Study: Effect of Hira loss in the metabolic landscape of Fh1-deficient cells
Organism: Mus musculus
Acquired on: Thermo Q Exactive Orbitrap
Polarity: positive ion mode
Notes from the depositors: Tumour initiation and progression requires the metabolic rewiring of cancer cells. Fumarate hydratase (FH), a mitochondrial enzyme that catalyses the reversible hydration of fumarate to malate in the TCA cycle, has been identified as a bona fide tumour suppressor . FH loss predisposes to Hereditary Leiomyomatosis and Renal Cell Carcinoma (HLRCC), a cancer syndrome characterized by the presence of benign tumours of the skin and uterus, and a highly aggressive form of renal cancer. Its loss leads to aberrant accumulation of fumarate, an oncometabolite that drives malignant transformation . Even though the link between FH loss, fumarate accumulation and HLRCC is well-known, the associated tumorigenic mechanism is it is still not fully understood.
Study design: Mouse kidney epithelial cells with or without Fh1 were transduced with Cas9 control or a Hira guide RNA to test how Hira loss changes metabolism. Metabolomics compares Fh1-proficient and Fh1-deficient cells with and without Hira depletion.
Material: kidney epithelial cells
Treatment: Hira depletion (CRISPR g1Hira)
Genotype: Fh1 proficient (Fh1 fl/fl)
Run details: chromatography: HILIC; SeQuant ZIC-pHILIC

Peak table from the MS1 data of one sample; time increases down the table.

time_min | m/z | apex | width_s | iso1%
16.31 | 372.065 | 4.4e5 | 71 | -
16.31 | 177.054 | 3.5e5 | 92 | -
16.31 | 143.040 | 3.3e5 | 81 | -
16.31 | 128.082 | 3.2e5 | 26 | -
16.31 | 212.115 | 2.6e5 | 20 | -
16.31 | 235.154 | 2.6e5 | 19 | -
16.33 | 287.221 | 1.9e6 | 231 | -
16.33 | 344.034 | 8.4e5 | 224 | 13
16.33 | 98.983 | 5.4e5 | 7 | -
16.33 | 323.174 | 4.8e5 | 59 | -
16.33 | 253.179 | 3.2e5 | 47 | -
16.35 | 212.078 | 4.7e5 | 36 | -
16.35 | 348.028 | 3.1e5 | 28 | -
16.35 | 173.092 | 2.5e5 | 6 | -
16.37 | 90.091 | 1.7e6 | 11 | -
16.37 | 656.251 | 5.7e5 | 15 | 29
16.37 | 446.167 | 5.1e5 | 16 | -
16.37 | 251.054 | 3.8e5 | 18 | -
16.37 | 123.040 | 2.9e5 | 108 | -
16.37 | 97.040 | 2.6e5 | 20 | -
16.39 | 139.050 | 3.9e5 | 27 | -
16.39 | 193.095 | 3.1e5 | 14 | -
16.41 | 357.252 | 2.6e5 | 12 | -
16.43 | 386.206 | 4.7e5 | 18 | -
16.45 | 252.048 | 5.1e5 | 14 | -
16.45 | 339.621 | 3.6e5 | 16 | -
16.45 | 461.138 | 3.3e5 | 15 | -
16.45 | 262.907 | 3.1e5 | 56 | -
16.45 | 447.159 | 2.4e5 | 20 | -
16.49 | 162.076 | 8.1e5 | 311 | -
16.49 | 406.189 | 3.7e5 | 18 | -
16.49 | 141.113 | 2.5e5 | 23 | -
16.50 | 275.103 | 7.6e5 | 28 | 16
16.50 | 216.066 | 4.2e5 | 23 | -
16.50 | 218.186 | 2.9e5 | 16 | -
16.54 | 405.199 | 1.2e6 | 28 | 34
16.56 | 215.125 | 9.0e5 | 25 | -
16.56 | 219.174 | 5.7e5 | 298 | -
16.56 | 183.974 | 2.5e5 | 6 | -
16.58 | 142.948 | 1.0e6 | 9 | -
